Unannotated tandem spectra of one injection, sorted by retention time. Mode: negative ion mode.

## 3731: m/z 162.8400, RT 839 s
119.050	6
162.839	999

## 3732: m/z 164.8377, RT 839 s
164.837	999

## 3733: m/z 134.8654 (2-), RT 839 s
134.865	999
134.895	55
135.031	7

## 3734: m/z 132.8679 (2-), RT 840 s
132.868	999
132.886	158

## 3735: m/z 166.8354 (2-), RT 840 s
148.973	33
166.836	999

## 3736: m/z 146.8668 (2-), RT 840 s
146.867	999

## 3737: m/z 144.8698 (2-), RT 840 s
72.943	30
74.940	19
83.050	27
101.061	46
144.870	999

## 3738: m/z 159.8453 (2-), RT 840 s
159.845	999
160.041	5
160.842	103

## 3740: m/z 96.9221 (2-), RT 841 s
59.866	18
64.624	20
66.346	20
69.034	28
71.457	21
71.584	22
74.870	25
78.959	383
79.957	27
85.100	24
88.114	23
96.922	999
101.104	22
102.120	21
102.319	24
105.021	27
107.552	25
110.861	24

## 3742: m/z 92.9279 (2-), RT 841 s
92.928	999
93.035	44

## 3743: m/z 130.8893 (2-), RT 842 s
65.619	5
87.045	61
130.889	999

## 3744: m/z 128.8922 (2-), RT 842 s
85.029	15
128.892	999

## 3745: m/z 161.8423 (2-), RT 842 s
161.842	999
162.839	55

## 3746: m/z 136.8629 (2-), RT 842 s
93.035	19
136.863	999

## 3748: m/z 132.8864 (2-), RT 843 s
132.868	999
132.886	185

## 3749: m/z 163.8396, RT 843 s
72.009	26
147.045	102
163.840	999

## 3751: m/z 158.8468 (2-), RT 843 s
59.013	6
97.066	49
115.076	35
116.929	5
158.847	999

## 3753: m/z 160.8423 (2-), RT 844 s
160.842	999

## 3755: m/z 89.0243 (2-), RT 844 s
71.014	34
87.009	16
89.024	999

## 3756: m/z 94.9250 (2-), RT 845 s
79.957	24
91.631	6
91.634	8
94.925	999

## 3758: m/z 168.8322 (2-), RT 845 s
125.097	6
126.904	36
168.832	999

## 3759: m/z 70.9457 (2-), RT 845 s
52.814	536
53.352	686
56.358	604
60.561	588
60.669	625
65.493	592
69.149	568
70.946	999
77.258	633
82.755	590

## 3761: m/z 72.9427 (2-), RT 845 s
59.415	371
63.899	360
72.943	999
83.648	511

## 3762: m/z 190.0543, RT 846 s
60.609	720
64.250	671
67.153	637
70.722	645
79.517	751
87.605	766
90.265	695
91.833	697
147.032	999
159.898	812

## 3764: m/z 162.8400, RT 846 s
162.839	999

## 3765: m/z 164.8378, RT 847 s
72.009	11
148.049	30
164.838	999

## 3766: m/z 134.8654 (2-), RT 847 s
134.865	999
134.895	31
135.031	6

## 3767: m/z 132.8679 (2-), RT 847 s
132.868	999
132.886	209

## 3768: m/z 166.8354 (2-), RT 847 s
148.973	22
166.836	999

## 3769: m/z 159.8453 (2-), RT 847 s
159.845	999
159.906	6
160.842	55

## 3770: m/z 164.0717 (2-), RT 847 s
72.009	340
91.055	35
147.045	999
164.072	642

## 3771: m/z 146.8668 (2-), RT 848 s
146.867	999
147.045	20

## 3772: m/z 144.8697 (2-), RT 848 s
72.943	19
74.940	12
83.050	19
101.061	38
144.870	999

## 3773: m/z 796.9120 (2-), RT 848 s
112.041	174
113.024	534
119.035	127
126.056	186
138.056	331
143.035	237
154.051	999
161.046	211
166.051	132
170.046	154
179.056	262
255.233	138
272.078	331
280.264	136
364.125	124
536.505	514
698.559	152
860.614	133

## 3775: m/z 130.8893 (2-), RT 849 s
87.045	42
130.889	999

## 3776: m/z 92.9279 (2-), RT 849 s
92.928	999
93.035	29

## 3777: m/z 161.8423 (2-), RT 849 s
161.842	999
162.838	45

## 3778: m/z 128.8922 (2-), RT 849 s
85.029	11
128.892	999

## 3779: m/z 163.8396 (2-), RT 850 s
72.009	343
91.055	46
147.045	999
163.840	391

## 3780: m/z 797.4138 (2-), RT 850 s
112.040	175
113.025	503
119.035	154
126.056	214
138.056	293
143.035	184
150.056	158
154.051	999
161.046	203
166.051	156
168.067	133
170.046	141
179.056	210
202.073	153
272.078	395
364.125	147
536.505	468
537.508	180

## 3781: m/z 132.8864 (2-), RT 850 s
132.868	999
132.886	220

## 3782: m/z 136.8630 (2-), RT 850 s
91.634	9
93.035	15
136.863	999

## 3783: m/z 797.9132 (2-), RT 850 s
112.040	193
113.025	563
119.035	129
126.056	175
138.056	319
143.035	189
154.051	999
161.046	204
168.067	147
170.046	133
179.056	233
184.062	131
202.072	152
272.078	397
332.099	152
364.125	134
536.505	459
537.507	226

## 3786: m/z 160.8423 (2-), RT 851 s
160.842	999

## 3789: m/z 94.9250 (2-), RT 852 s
79.957	28
94.925	999

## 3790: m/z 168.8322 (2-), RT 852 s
126.904	17
168.832	999

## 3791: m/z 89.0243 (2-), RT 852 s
59.013	9
71.013	28
87.009	19
89.024	999

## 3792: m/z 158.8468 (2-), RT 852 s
97.066	34
115.077	23
158.847	999

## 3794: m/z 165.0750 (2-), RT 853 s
72.009	269
92.058	93
148.049	999
165.075	666

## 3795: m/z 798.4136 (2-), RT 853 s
112.040	249
113.024	481
119.035	80
126.056	184
138.056	213
143.035	98
154.051	999
161.046	256
166.051	78
170.046	89
179.056	249
202.072	184
221.067	78
272.077	258
280.264	84
536.504	308
537.508	272
538.515	94

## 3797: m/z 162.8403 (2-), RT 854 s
162.839	999

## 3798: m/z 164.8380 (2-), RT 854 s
72.009	25
148.049	92
164.838	999

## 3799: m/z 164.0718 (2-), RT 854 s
72.009	349
91.055	51
103.055	51
147.045	999
164.072	650

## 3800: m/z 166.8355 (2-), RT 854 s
148.973	10
166.836	999

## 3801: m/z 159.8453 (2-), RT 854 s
159.845	999
160.842	62

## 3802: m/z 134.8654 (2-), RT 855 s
134.865	999
134.894	14
135.031	6

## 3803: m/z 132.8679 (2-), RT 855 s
132.868	999
132.886	220

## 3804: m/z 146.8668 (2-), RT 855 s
103.055	9
146.867	999

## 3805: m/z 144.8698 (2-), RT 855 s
72.943	12
83.050	18
101.061	32
144.870	999

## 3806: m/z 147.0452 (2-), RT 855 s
103.055	198
147.045	999

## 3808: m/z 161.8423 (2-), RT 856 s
161.842	999
162.839	51

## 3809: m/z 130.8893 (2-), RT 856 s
87.045	46
130.889	999

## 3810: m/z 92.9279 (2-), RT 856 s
92.928	999
93.035	15

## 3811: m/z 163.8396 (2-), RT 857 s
72.009	344
91.055	46
103.055	57
147.045	999
163.840	229

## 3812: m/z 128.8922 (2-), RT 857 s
85.029	12
128.892	999

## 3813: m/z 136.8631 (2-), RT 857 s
93.035	20
136.863	999

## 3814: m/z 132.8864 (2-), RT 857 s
132.868	999
132.886	246

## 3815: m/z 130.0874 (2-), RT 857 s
84.082	12
88.040	13
91.632	5
130.087	999

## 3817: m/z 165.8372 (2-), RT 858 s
74.013	10
79.957	41
80.965	10
102.056	9
106.981	26
122.025	9
124.007	9
148.041	8
149.051	29
165.837	999

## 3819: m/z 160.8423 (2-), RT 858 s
160.842	999

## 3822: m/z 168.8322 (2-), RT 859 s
126.904	26
168.832	999

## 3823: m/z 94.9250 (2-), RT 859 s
79.957	30
94.925	999

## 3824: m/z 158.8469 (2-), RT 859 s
97.066	33
115.077	13
158.847	999

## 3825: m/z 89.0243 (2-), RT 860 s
59.013	8
71.013	26
87.009	6
89.024	999

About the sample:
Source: Mus musculus
Instrument: Thermo Exactive Plus Orbitrap
Sample: genotype: wild type; material: bone marrow-derived macrophages; time: 9 h; treatment: cystine starvation; method: HILIC, negative mode; chromatography: HILIC; XBridge BEH Amide (150 x 2.1mm, 2.5um)
Title: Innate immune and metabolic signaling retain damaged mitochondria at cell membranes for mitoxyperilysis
